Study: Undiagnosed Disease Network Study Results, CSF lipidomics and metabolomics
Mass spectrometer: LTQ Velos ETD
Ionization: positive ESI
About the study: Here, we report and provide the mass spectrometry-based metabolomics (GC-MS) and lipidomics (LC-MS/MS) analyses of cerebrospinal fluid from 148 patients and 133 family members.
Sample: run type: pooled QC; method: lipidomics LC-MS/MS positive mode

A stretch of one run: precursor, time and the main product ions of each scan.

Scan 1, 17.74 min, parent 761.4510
strong (>30%): 635.4437 495.1913 439.1286
medium (5-30%): 447.2871 369.1828 313.1201 181.0262
weak (<5%): 579.3820 383.0660 283.1096 195.0420 179.0469

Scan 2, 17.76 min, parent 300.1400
strong (>30%): 283.2610 282.3250
medium (5-30%): 264.2007 258.9903 257.1842 254.2186 247.2518 243.0566 242.0738 239.9949 224.2191 215.1662 197.1888 186.1051 182.1031 168.0888
weak (<5%): 255.2905 229.0943 200.1428 191.2019 185.2297 169.0645 106.0615

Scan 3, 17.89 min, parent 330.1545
strong (>30%): 313.2054 312.2184 270.2267 268.2940 207.1678 186.0433 145.1698
medium (5-30%): 311.2735 295.1948 294.1670 288.9941 287.1228 273.2821 272.2425 271.3183 264.1773 258.2156 257.2906 256.2013 255.1908 244.8387 238.2708 237.2403 229.1581 220.2467 214.1147 213.1072 187.0920 171.0765 148.1618 130.0827 97.1055
weak (<5%): 300.2172 254.2639 202.9124 81.0909

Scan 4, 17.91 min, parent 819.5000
strong (>30%): 761.3597 721.3929
medium (5-30%): 802.4009 801.4808 800.5841 783.4385 759.6541 758.9094 734.2769 704.1632 703.3596 699.4521 695.5320 433.3280 372.8447
weak (<5%): 810.9839 810.1403 789.3149 784.2881 762.3436 755.0410 745.4996 737.3596 735.1567 701.3931 683.8242 661.5745 657.6620 634.5931 617.5391 578.4069 563.2564 549.3599 548.0589 543.6489 315.1226

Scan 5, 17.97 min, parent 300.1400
strong (>30%): 283.2461
medium (5-30%): 283.9153 282.1933 267.8489 264.2430 258.7978 252.8658 245.1877 243.3055 242.2146 241.0358 240.1387 225.1463 216.1622 200.2032 168.0663 166.0300 155.1960 138.1119
weak (<5%): 265.0983 212.1144 153.1834

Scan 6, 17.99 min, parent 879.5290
strong (>30%): 613.2700 579.3821
medium (5-30%): 670.3376 669.3326 614.2737 580.3856 558.2104 557.2079 391.2251 369.1832 313.1205 181.0264
weak (<5%): 523.3193 392.2289 370.1867 314.1242 283.1099 245.0942

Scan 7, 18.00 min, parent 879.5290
strong (>30%): 823.4106 669.3004 579.3734
medium (5-30%): 613.2139

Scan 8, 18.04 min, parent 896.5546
strong (>30%): 879.5945 838.4658
medium (5-30%): 878.5929 866.6046 860.5588 846.6234 840.7075 839.5464 837.4892 836.3976 820.3749 815.1288 780.4511 779.3989 778.4377 763.7364 720.4714 670.4796 611.5059 596.4026
weak (<5%): 877.6563 861.3331 857.1352 833.6103 826.7292 781.2639 776.4216 774.5215 740.5637 678.5718 668.2328 657.3639 612.1973 590.5773 566.4315 490.9046

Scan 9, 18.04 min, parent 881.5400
strong (>30%): 671.3390 615.2761 614.2725 581.3879 580.3846 579.3815
medium (5-30%): 670.3356 669.3314 613.2689 559.2126 558.2102 557.2078 393.2307 392.2284 391.2247 371.1888 370.1863 369.1828 314.1237 313.1201 181.0262
weak (<5%): 881.5308 825.4732 525.3251 524.3221 315.1257 284.1132 283.1090 182.0297

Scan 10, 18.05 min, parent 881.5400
strong (>30%): 581.3528 580.4444 579.5001
medium (5-30%): 825.5063 824.5359 671.3462 670.3613 669.3932 614.3045
weak (<5%): 823.5132 615.2833 613.2889

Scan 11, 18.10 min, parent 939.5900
strong (>30%): 881.5713 880.6006 879.6489
medium (5-30%): 921.7988 903.5340 902.6154 889.6040 888.6046 878.6244 854.7179 823.6024 729.7410 728.6543 669.5458
weak (<5%): 922.9008 917.2083 912.7117 910.8188 901.5500 890.5394 882.3329 873.4765 854.1059 838.3878 828.5009 824.4622 822.4941 787.2497 711.2762 682.2887 670.4430 614.3024 580.5789 550.4202 527.8370 478.2836

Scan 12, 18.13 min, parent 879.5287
strong (>30%): 613.2689 579.3812
medium (5-30%): 669.3315 557.2068 391.2244 369.1826 313.1199 181.0261
weak (<5%): 523.3186 283.1093

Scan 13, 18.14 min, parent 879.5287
strong (>30%): 579.3373
medium (5-30%): 823.4490 669.2641 613.2004
weak (<5%): 822.8027

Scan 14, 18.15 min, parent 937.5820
strong (>30%): 879.6045
medium (5-30%): 920.7827 919.7205 901.5629 888.6121 880.4755 877.7472 835.5641 823.4524 801.6294 786.5307 762.2923 744.5538 726.9019 725.6696 676.4830 669.3891 667.8726 283.1194
weak (<5%): 918.4611 914.7880 899.7651 883.7691 847.6669 834.1849 833.4938 798.5530 781.6262 780.5394 729.7126 710.3840 681.5327 654.7374 554.3558 469.3878 280.0355

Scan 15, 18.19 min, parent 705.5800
strong (>30%): 184.0733
medium (5-30%): 186.0776 185.0769

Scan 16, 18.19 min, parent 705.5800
strong (>30%): 184.0133
medium (5-30%): 687.5289 186.0089 185.0206
weak (<5%): 686.5544

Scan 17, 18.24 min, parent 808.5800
strong (>30%): 184.0465
medium (5-30%): 726.5686 186.0244 185.0112
weak (<5%): 790.5897 725.6461

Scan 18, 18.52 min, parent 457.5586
strong (>30%): 120.9775

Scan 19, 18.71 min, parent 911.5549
strong (>30%): 611.4073 401.2090 311.2583
medium (5-30%): 281.2477 245.0940 189.0313
weak (<5%): 301.1566 241.0626

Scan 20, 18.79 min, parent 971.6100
strong (>30%): 913.4911 912.4603 612.3858
medium (5-30%): 613.3768 611.4244
weak (<5%): 910.8958

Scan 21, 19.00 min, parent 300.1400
strong (>30%): 283.1195 282.2628
medium (5-30%): 266.1874 257.0311 256.0178 247.0783 245.1935 240.1086 238.9626 237.1542 170.0997 167.9257 125.0962 99.1359
weak (<5%): 265.1813 258.9504 106.9251

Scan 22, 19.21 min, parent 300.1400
strong (>30%): 283.1762 282.2446 240.0248
medium (5-30%): 290.8965 270.1942 268.2818 265.2189 259.0991 258.1155 256.7913 254.3135 241.9928 236.2723 222.2017 215.9809 215.1024 199.1979 170.7904 126.1049 93.0860
weak (<5%): 263.9933 240.9000 229.8444 210.9501 207.2010 186.9790

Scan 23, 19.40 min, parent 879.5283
strong (>30%): 613.2695 579.3817
medium (5-30%): 669.3322 614.2738 580.3855 557.2076 391.2248 369.1830 313.1202 181.0262
weak (<5%): 670.3373 558.2100 523.3191 283.1096

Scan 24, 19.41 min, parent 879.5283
strong (>30%): 579.3772
medium (5-30%): 823.4310 669.3113 613.2548
weak (<5%): 580.1652

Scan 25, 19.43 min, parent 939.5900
strong (>30%): 670.3353 614.2722 581.3878 580.3843 579.3806
medium (5-30%): 881.5400 880.5288 671.3369 669.3292 615.2764 613.2669 558.2066 557.2112 392.2293 391.2258 370.1850 369.1815 313.1199
weak (<5%): 939.5968 824.4690 823.0681 778.1011 763.6804 676.3353 537.9610 461.1341 446.3661 445.9452 373.7972 371.1924 314.1252 289.8093 289.2679 243.0422 90.8847

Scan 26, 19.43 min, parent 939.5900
strong (>30%): 881.5309 880.5928
medium (5-30%): 879.6730
weak (<5%): 580.3984

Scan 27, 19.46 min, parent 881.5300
strong (>30%): 671.3393 615.2762 614.2727 581.3881 580.3847 579.3817
medium (5-30%): 670.3361 669.3312 613.2692 559.2124 558.2103 557.2069 393.2305 392.2285 391.2246 371.1891 370.1865 369.1829 314.1240 313.1201 181.0261
weak (<5%): 881.5287 825.4754 525.3253 524.3210 315.1264 284.1128 283.1098 182.0298

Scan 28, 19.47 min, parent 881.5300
strong (>30%): 581.3424 580.4031 579.4465
medium (5-30%): 825.4539 824.5065 671.3206 670.3466 669.3283 614.2761
weak (<5%): 823.5632 615.2508 613.2612

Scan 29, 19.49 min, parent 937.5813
strong (>30%): 669.3314 613.2688 579.3813
medium (5-30%): 879.5232 823.4617 557.2036 391.2246 369.1826
weak (<5%): 786.8361 455.8036 412.5005 404.4052 313.1178 97.8817

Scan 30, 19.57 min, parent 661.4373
strong (>30%): 661.4387 605.3756 549.3130
medium (5-30%): 493.2506

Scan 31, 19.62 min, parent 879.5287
strong (>30%): 669.3317 613.2690 579.3813 557.2070 405.2401
medium (5-30%): 391.2245 369.1827 313.1200 195.0419 181.0261
weak (<5%): 879.5242 523.3197 501.1445 283.1093

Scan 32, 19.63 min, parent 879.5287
strong (>30%): 823.4001 669.2836 579.3072
medium (5-30%): 613.1998 405.2009
weak (<5%): 794.5104

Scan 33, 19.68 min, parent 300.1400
strong (>30%): 283.2536 240.1710
medium (5-30%): 277.0385 264.1468 258.7570 256.0274 255.1251 245.1088 242.9225 242.1885 241.0497 225.7433 218.0428 215.0377 212.2638 199.0157 185.0993 184.0151 183.0545 152.2011 139.1003 80.9873
weak (<5%): 216.0545 189.2037 187.2002 108.0809 82.0134

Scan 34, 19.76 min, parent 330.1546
strong (>30%): 313.1855 312.2396 311.3848 270.3046 268.2766 207.1203 186.1181 145.0924
medium (5-30%): 308.9431 297.2569 295.2028 294.0875 275.1148 273.0564 272.1317 271.0528 267.0338 258.1378 256.2499 254.1054 253.0677 249.2198 233.2029 231.8414 215.0448 213.2221 201.2063 193.1967 173.1025 171.0161 130.1590
weak (<5%): 295.8195 288.7821 283.2936 235.1966 163.9585

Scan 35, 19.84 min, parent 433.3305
strong (>30%): 289.0854 275.0974 141.1307 127.0930
medium (5-30%): 416.2838 415.4762 397.2908 373.1339 321.0252 307.1303 293.1959 274.2547 149.0012 99.0755
weak (<5%): 424.6849 395.6709 374.9768 322.9243 287.8528 223.1536 83.1006

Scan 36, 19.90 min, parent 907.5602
strong (>30%): 669.3316 613.2687 607.4125
medium (5-30%): 608.4167 557.2070 419.2562 369.1827 313.1201 181.0262
weak (<5%): 670.3374 614.2742 558.2095 551.3505 283.1095

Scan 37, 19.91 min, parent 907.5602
strong (>30%): 607.4076
medium (5-30%): 851.5119 669.3486 613.3016

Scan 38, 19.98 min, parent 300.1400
strong (>30%): 283.3198 282.0031 272.2250 240.9578
medium (5-30%): 280.1136 263.9989 258.1989 254.2616 253.1807 252.2415 240.0483 231.1433 226.2268 214.8670 210.0030 206.0647 181.0003 168.1115 153.1827 129.0591 111.1001
weak (<5%): 244.1865 199.1098 143.0208 81.0151

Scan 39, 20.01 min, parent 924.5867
strong (>30%): 924.5997 866.5350 806.5308
medium (5-30%): 907.6313 906.8019 892.5287 886.4413 880.7090 867.5013 865.4578 864.6315 839.7450 808.6866 639.4501 624.3062
weak (<5%): 905.9562 896.2903 893.3822 889.4235 888.4330 879.1803 877.7067 874.4498 848.5455 842.6877 840.8822 831.5530 816.6631 809.5129 790.6575 778.5829 773.7361 696.4744 638.0058 617.3812 544.4124

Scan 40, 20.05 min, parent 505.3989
strong (>30%): 496.8368 488.3448 487.4716
medium (5-30%): 499.0713 489.0289 475.4302 473.0600 470.3020 463.2971 447.4729 445.2786 436.9879 423.4074 420.3768 389.1876 377.7639 317.0703 225.1192 222.9646 207.1425 193.1472 179.0726 151.1218 123.0627
weak (<5%): 460.4012 454.2665 449.1673 446.3807 428.4223 407.7513 391.1615 385.4094 375.3543 338.0110 240.0313 196.1041
